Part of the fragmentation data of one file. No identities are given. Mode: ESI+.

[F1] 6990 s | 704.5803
704.577: 20 / 185.076: 16 / 184.073: 100

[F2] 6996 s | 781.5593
781.557: 100 / 185.076: 12 / 184.073: 97

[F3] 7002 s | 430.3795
430.379: 100 / 387.323: 1 / 205.122: 8 / 191.107: 1 / 177.090: 2 / 166.094: 5 / 165.090: 48 / 164.111: 2 / 164.082: 18 / 163.110: 3 / 149.094: 1 / 136.088: 1 / 121.063: 1 / 111.116: 2 / 85.100: 2 / 69.070: 2 / 58.073: 1 / 57.070: 3 / 43.054: 1

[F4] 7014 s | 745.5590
745.557: 77 / 185.076: 17 / 184.073: 100

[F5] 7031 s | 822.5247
822.527: 19 / 816.540: 3 / 790.564: 2 / 755.539: 12 / 754.535: 100 / 695.460: 6 / 524.316: 2 / 184.071: 3 / 86.095: 2

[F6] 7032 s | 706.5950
706.590: 27 / 185.076: 16 / 184.073: 100

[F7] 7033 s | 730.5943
730.592: 21 / 185.075: 12 / 184.073: 100

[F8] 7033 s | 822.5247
822.525: 24 / 816.540: 3 / 816.496: 3 / 755.534: 16 / 754.533: 100 / 695.461: 8 / 184.070: 2 / 146.979: 4

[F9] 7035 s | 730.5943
730.591: 21 / 185.077: 10 / 184.073: 100

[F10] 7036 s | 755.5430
755.539: 100 / 697.465: 1 / 696.465: 15 / 695.463: 2 / 572.471: 7 / 571.469: 2 / 550.490: 1 / 549.484: 1 / 184.073: 21 / 146.981: 9 / 87.100: 1 / 86.097: 3

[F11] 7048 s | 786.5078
786.516: 100 / 743.458: 9 / 728.479: 5 / 727.465: 22 / 646.496: 4 / 645.485: 12 / 623.478: 3 / 604.468: 1 / 603.461: 2 / 581.487: 3 / 416.222: 1 / 415.219: 2 / 391.223: 1 / 186.077: 10 / 185.073: 4 / 184.073: 15 / 164.005: 4 / 137.127: 3 / 120.962: 5 / 95.085: 1 / 87.100: 3 / 86.096: 15

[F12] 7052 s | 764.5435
764.553: 100 / 624.501: 31 / 623.502: 74 / 283.174: 10 / 241.240: 8 / 184.074: 31 / 173.060: 13 / 146.071: 3 / 102.125: 7

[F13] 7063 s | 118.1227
101.055: 34 / 70.064: 100 / 45.033: 65 / 44.049: 83

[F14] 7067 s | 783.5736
783.572: 100 / 185.076: 16 / 184.073: 94

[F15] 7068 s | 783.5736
783.571: 100 / 185.076: 11 / 184.073: 99

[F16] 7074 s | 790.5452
650.523: 11 / 649.518: 100 / 385.270: 3 / 339.286: 2 / 184.074: 20 / 184.024: 2 / 107.085: 3 / 93.069: 3 / 86.097: 3 / 81.075: 2 / 44.050: 2

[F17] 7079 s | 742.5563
742.561: 9 / 602.520: 16 / 601.518: 100 / 184.072: 14 / 95.085: 3

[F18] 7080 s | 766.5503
626.522: 13 / 625.518: 100 / 339.288: 6 / 184.073: 31 / 44.050: 2

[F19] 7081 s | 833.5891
833.589: 100 / 185.076: 12 / 184.073: 77 / 86.097: 2

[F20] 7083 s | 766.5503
766.559: 19 / 626.518: 12 / 625.517: 100 / 339.288: 9 / 330.279: 2 / 184.072: 22

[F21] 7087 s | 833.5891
833.585: 100 / 185.076: 10 / 184.072: 72 / 86.096: 2 / 60.081: 2

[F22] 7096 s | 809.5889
809.588: 100 / 185.076: 11 / 184.073: 90

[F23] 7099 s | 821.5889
821.587: 100 / 638.499: 2 / 185.077: 12 / 184.073: 79 / 86.097: 4

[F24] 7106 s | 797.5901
797.586: 100 / 185.076: 10 / 184.072: 89 / 86.095: 3

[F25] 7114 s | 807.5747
807.570: 100 / 749.498: 1 / 748.495: 11 / 747.490: 1 / 624.501: 6 / 623.501: 1 / 602.518: 1 / 184.072: 33 / 146.981: 4 / 86.097: 4

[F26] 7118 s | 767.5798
767.577: 79 / 185.077: 13 / 184.073: 100

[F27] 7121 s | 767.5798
767.576: 88 / 708.485: 2 / 627.528: 3 / 185.075: 11 / 184.072: 100

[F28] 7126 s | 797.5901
797.587: 100 / 185.075: 13 / 184.073: 80

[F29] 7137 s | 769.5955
769.593: 81 / 628.543: 2 / 185.076: 11 / 184.072: 100

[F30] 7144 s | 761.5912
761.589: 100 / 185.076: 12 / 184.073: 100

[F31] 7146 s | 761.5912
761.590: 100 / 185.076: 13 / 184.073: 100

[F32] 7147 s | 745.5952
745.592: 63 / 604.537: 44 / 185.076: 10 / 184.073: 100 / 86.097: 2 / 60.081: 2

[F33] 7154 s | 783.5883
724.495: 8 / 600.504: 3 / 184.073: 100 / 146.981: 4 / 86.096: 2

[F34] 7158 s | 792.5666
733.505: 2 / 652.535: 12 / 651.533: 100 / 341.303: 2 / 184.073: 30 / 44.050: 4

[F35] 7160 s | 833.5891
833.584: 100 / 816.579: 1 / 811.049: 1 / 775.516: 1 / 774.512: 16 / 691.911: 1 / 650.512: 7 / 649.514: 1 / 535.490: 1 / 337.277: 1 / 267.264: 1 / 184.074: 31 / 146.977: 1 / 99.112: 2 / 87.100: 4 / 86.105: 1

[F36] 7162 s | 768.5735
628.536: 13 / 627.534: 100 / 341.303: 8 / 184.073: 31 / 44.050: 3

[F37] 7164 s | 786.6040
786.602: 96 / 184.073: 100

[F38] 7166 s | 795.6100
795.609: 97 / 185.077: 17 / 184.073: 100

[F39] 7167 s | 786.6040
786.602: 96 / 184.073: 100

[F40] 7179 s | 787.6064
787.604: 100 / 185.076: 11 / 184.073: 89

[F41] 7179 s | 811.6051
811.602: 100 / 185.075: 12 / 184.073: 80

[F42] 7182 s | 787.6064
787.604: 100 / 185.076: 10 / 184.073: 85

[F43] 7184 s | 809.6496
809.646: 32 / 750.511: 11 / 626.520: 6 / 184.073: 100 / 146.981: 3 / 86.096: 4

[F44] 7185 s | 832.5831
832.582: 100 / 808.589: 1 / 774.558: 2 / 774.509: 3 / 773.512: 15 / 744.748: 1 / 650.514: 1 / 649.571: 1 / 649.514: 10 / 627.521: 2 / 489.235: 1 / 146.978: 1 / 111.117: 2 / 86.098: 1

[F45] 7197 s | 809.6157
750.511: 7 / 626.519: 3 / 184.073: 100 / 146.981: 3 / 86.096: 3

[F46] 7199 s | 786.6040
786.601: 99 / 184.073: 100

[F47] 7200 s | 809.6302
750.509: 5 / 184.073: 100 / 86.096: 3

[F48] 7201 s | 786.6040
786.602: 100 / 184.073: 96 / 86.096: 2

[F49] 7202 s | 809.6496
809.651: 35 / 750.511: 4 / 184.073: 100 / 86.097: 2

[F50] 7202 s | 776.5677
636.548: 2 / 635.539: 13 / 508.279: 5 / 466.327: 2 / 393.292: 3 / 392.292: 44 / 386.276: 8 / 385.273: 100 / 307.297: 4 / 186.076: 4 / 185.076: 8 / 184.072: 28 / 44.050: 7

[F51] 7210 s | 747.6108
747.610: 85 / 185.076: 12 / 184.073: 100

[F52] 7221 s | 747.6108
747.605: 66 / 606.548: 6 / 321.272: 2 / 185.076: 14 / 184.072: 100

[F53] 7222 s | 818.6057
818.599: 100 / 761.160: 1 / 760.526: 2 / 759.525: 26 / 743.761: 1 / 636.551: 1 / 635.534: 4 / 635.505: 2 / 634.529: 2 / 613.546: 1 / 613.466: 1 / 605.522: 1 / 528.342: 1 / 508.376: 1 / 243.211: 3 / 203.139: 2 / 188.078: 1 / 184.072: 13 / 146.981: 4 / 135.097: 1 / 86.098: 1 / 64.976: 2

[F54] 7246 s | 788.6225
788.618: 100 / 184.073: 100

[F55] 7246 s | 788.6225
788.617: 98 / 184.073: 100

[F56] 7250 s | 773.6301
773.624: 80 / 185.076: 14 / 184.072: 100

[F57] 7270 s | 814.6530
186.076: 5 / 185.076: 8 / 184.073: 100

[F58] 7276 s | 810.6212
792.669: 6 / 751.567: 2 / 751.525: 4 / 630.618: 8 / 264.269: 2 / 184.073: 100 / 86.096: 2

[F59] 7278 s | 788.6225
788.617: 60 / 185.077: 6 / 184.073: 100 / 86.096: 2

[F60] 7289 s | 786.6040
786.600: 64 / 185.073: 7 / 184.072: 100 / 86.096: 2

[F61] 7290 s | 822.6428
822.649: 100 / 764.578: 1 / 763.577: 12 / 762.572: 2 / 639.584: 4 / 184.072: 22 / 146.980: 1 / 86.096: 3

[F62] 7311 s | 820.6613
820.657: 100 / 762.574: 55 / 761.542: 9 / 753.596: 1 / 638.585: 12 / 615.570: 1 / 233.116: 1 / 185.074: 2 / 184.072: 24 / 146.979: 3 / 86.096: 8

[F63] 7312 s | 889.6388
889.636: 12 / 822.650: 12 / 821.648: 100 / 762.579: 5 / 638.583: 2 / 605.353: 2 / 86.096: 3

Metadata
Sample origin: Homo sapiens
MS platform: 6545 Q-TOF LC/MS
Dataset: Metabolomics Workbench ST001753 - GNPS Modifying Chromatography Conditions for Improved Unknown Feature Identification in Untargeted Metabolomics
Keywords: GNPS
